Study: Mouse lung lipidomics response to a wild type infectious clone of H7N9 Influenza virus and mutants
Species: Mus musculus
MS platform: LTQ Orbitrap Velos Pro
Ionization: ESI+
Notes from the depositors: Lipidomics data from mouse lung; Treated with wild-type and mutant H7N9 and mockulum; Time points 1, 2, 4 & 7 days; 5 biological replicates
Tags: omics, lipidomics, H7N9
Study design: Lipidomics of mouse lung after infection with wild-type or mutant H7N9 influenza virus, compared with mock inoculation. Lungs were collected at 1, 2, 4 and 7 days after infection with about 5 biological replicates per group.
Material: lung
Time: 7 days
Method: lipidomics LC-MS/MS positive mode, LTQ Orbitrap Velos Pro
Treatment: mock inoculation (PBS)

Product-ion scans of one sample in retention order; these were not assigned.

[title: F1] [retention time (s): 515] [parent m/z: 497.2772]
idx	m/z	Intensität
1	97.005	19
2	101.060	5
3	149.036	6
4	167.046	12
5	189.030	13
6	197.057	74
7	241.062	14
8	245.093	100
9	301.156	52
10	363.156	4
11	371.188	8
12	391.106	8
13	401.208	78
14	409.117	7
15	419.219	34
16	441.133	12
17	447.168	17

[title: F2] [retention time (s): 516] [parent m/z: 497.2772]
idx	m/z	Intensität
1	196.998	12
2	401.236	45
3	419.220	100
4	441.142	21
5	447.147	26
6	465.190	52
7	479.203	27

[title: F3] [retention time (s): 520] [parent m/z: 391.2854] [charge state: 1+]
idx	m/z	Intensität
1	113.102	36
2	148.998	100
3	167.019	17
4	261.071	23
5	279.162	99
6	373.338	7

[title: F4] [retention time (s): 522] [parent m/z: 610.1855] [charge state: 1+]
idx	m/z	Intensität
1	128.107	6
2	149.045	16
3	221.084	27
4	239.095	13
5	266.999	5
6	281.051	16
7	285.009	28
8	299.062	19
9	344.976	4
10	355.070	100
11	400.984	12
12	415.036	9
13	418.995	7
14	425.327	6

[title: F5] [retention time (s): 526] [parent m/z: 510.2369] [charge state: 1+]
idx	m/z	Intensität
1	331.130	44
2	369.182	9
3	377.091	20
4	387.193	73
5	409.117	19
6	433.153	100
7	465.179	74

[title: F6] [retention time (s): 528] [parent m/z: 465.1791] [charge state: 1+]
idx	m/z	Intensität
1	331.170	4
2	387.215	70
3	409.130	22
4	433.161	100
5	433.779	5

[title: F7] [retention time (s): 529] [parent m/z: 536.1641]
idx	m/z	Intensität
1	147.065	5
2	149.045	61
3	167.055	12
4	184.073	5
5	221.084	12
6	223.063	11
7	225.043	7
8	239.094	6
9	281.051	79
10	299.062	100
11	326.966	8
12	341.018	9
13	344.976	27
14	359.028	14
15	415.036	37

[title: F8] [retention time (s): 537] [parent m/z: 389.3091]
idx	m/z	Intensität
1	144.994	5
2	312.289	7
3	330.220	10
4	331.116	5
5	332.154	28
6	333.147	100
7	344.211	5
8	371.262	4

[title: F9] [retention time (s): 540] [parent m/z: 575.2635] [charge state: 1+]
idx	m/z	Intensität
1	263.162	24
2	282.232	20
3	297.202	23
4	389.365	29
5	403.435	19
6	441.686	19
7	457.069	19
8	470.298	24
9	476.227	23
10	493.057	27
11	494.567	25
12	501.437	34
13	512.374	56
14	513.299	28
15	517.297	52
16	530.382	45
17	539.273	23
18	557.439	100

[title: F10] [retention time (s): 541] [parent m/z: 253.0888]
idx	m/z	Intensität
1	111.088	4
2	137.073	5
3	141.068	6
4	143.087	6
5	151.195	5
6	169.034	5
7	181.144	4
8	192.964	14
9	195.044	19
10	197.088	8
11	207.236	12
12	211.032	29
13	217.217	20
14	235.142	100
15	236.271	6

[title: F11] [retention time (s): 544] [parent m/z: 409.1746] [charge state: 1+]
idx	m/z	Intensität
1	97.133	5
2	193.070	5
3	245.115	5
4	296.182	5
5	346.260	5
6	349.176	13
7	351.032	15
8	352.237	7
9	363.418	8
10	364.261	21
11	365.422	10
12	368.037	5
13	373.181	14
14	375.268	5
15	377.000	6
16	391.305	100
17	392.361	31

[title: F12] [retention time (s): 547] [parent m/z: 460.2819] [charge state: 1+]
idx	m/z	Intensität
1	150.951	5
2	341.317	5
3	361.270	4
4	379.235	14
5	387.285	16
6	397.248	32
7	400.014	7
8	405.117	43
9	415.198	100
10	442.407	15
11	443.298	24

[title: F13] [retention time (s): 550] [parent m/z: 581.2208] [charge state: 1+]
idx	m/z	Intensität
1	116.968	25
2	195.036	100
3	452.165	10

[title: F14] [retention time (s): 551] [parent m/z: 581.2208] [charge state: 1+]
idx	m/z	Intensität
1	195.055	100
2	451.118	10
3	452.230	16
4	518.597	7
5	521.790	4
6	523.568	4
7	535.209	5
8	536.336	8
9	563.340	23
10	572.838	6

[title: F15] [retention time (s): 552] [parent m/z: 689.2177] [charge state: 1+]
idx	m/z	Intensität
1	194.911	56
2	495.171	100
3	671.441	10

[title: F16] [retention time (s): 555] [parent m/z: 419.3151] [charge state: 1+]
idx	m/z	Intensität
1	85.098	17
2	127.027	52
3	149.041	11
4	265.226	15
5	275.057	100
6	293.200	30
7	301.257	8
8	359.213	5
9	361.178	5
10	373.287	5
11	374.235	8
12	383.365	8
13	401.269	23
14	402.082	7

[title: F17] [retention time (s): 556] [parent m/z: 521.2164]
idx	m/z	Intensität
1	125.052	17
2	303.190	24
3	409.206	16
4	440.335	13
5	447.285	72
6	448.288	100
7	458.229	15
8	461.339	26
9	463.159	31
10	465.263	34
11	475.746	26
12	479.195	15
13	485.393	18
14	502.605	34
15	503.421	95
16	504.500	32
17	505.312	13
18	513.085	16

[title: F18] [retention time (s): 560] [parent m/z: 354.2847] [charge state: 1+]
idx	m/z	Intensität
1	103.008	100
2	175.025	74
3	309.207	10
4	336.285	10
5	337.193	46

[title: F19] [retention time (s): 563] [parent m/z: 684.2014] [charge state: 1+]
idx	m/z	Intensität
1	149.045	51
2	167.056	9
3	221.084	41
4	223.064	6
5	225.042	45
6	227.021	4
7	239.094	20
8	266.999	8
9	281.050	16
10	285.010	42
11	299.062	20
12	324.987	5
13	341.018	69
14	355.069	30
15	359.028	100
16	400.984	16
17	418.993	11
18	429.089	6

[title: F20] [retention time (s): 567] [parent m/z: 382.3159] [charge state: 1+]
idx	m/z	Intensität
1	102.993	100
2	175.062	68
3	294.244	5
4	319.395	9
5	337.100	47
6	338.177	7
7	364.253	32
8	365.270	20

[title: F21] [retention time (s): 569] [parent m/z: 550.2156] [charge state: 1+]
idx	m/z	Intensität
1	149.045	45
2	167.055	9
3	207.031	7
4	221.084	100
5	225.043	50
6	239.094	43
7	281.051	25
8	295.103	20
9	299.062	27
10	355.068	5
11	369.121	11

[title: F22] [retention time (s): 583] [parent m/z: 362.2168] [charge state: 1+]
idx	m/z	Intensität
1	99.100	62
2	148.931	27
3	157.111	4
4	219.096	5
5	247.143	100
6	263.103	4
7	265.128	26
8	282.042	5
9	287.887	4
10	318.009	9
11	321.866	5
12	331.228	6
13	345.292	56
14	346.328	10

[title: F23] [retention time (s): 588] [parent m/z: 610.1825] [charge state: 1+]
idx	m/z	Intensität
1	149.045	15
2	221.084	28
3	239.094	11
4	266.998	5
5	281.051	16
6	285.009	29
7	299.061	18
8	344.976	4
9	355.069	100
10	400.984	11
11	415.036	9
12	418.996	6
13	425.112	9
14	425.325	5
15	481.174	20

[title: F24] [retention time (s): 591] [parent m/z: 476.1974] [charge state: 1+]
idx	m/z	Intensität
1	221.073	8
2	295.115	7
3	369.082	25
4	413.206	4
5	443.108	7
6	458.324	15
7	459.193	100

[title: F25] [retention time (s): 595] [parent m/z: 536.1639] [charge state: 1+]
idx	m/z	Intensität
1	147.065	5
2	149.045	63
3	167.055	13
4	221.084	13
5	223.063	10
6	225.043	5
7	239.094	7
8	281.051	81
9	299.062	100
10	326.966	7
11	341.017	9
12	344.976	29
13	359.028	16
14	415.036	42

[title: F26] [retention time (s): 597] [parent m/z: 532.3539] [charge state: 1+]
idx	m/z	Intensität
1	375.172	100
2	431.234	74
3	487.296	25
4	532.355	5

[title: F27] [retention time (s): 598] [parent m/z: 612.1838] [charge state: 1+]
idx	m/z	Intensität
1	149.045	61
2	195.041	51
3	221.084	68
4	223.080	21
5	239.094	29
6	281.051	29
7	283.048	25
8	285.009	92
9	286.009	37
10	287.006	82
11	299.061	46
12	301.058	39
13	355.069	61
14	356.070	38
15	357.067	100
16	402.981	38
17	420.992	23
18	425.115	30

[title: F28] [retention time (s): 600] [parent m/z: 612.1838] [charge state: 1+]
idx	m/z	Intensität
1	221.130	4
2	283.090	5
3	355.079	44
4	356.072	30
5	357.055	100
6	373.117	5
7	549.404	5
8	556.211	16
9	567.313	6
10	594.290	10
11	595.162	81

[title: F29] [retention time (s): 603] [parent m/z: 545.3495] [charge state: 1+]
idx	m/z	Intensität
1	354.284	21
2	357.308	17
3	363.116	18
4	374.207	30
5	401.328	34
6	429.358	39
7	447.321	41
8	459.236	34
9	468.844	41
10	478.908	18
11	482.306	55
12	485.240	63
13	487.226	50
14	500.339	59
15	502.854	34
16	510.071	27
17	527.321	100
18	528.337	95

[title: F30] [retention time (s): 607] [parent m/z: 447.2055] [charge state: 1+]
idx	m/z	Intensität
1	95.025	5
2	137.000	11
3	149.023	13
4	149.045	5
5	155.010	13
6	165.031	70
7	241.062	15
8	255.210	7
9	273.221	6
10	297.125	36
11	353.187	100
12	361.026	5
13	391.143	34
14	447.205	45
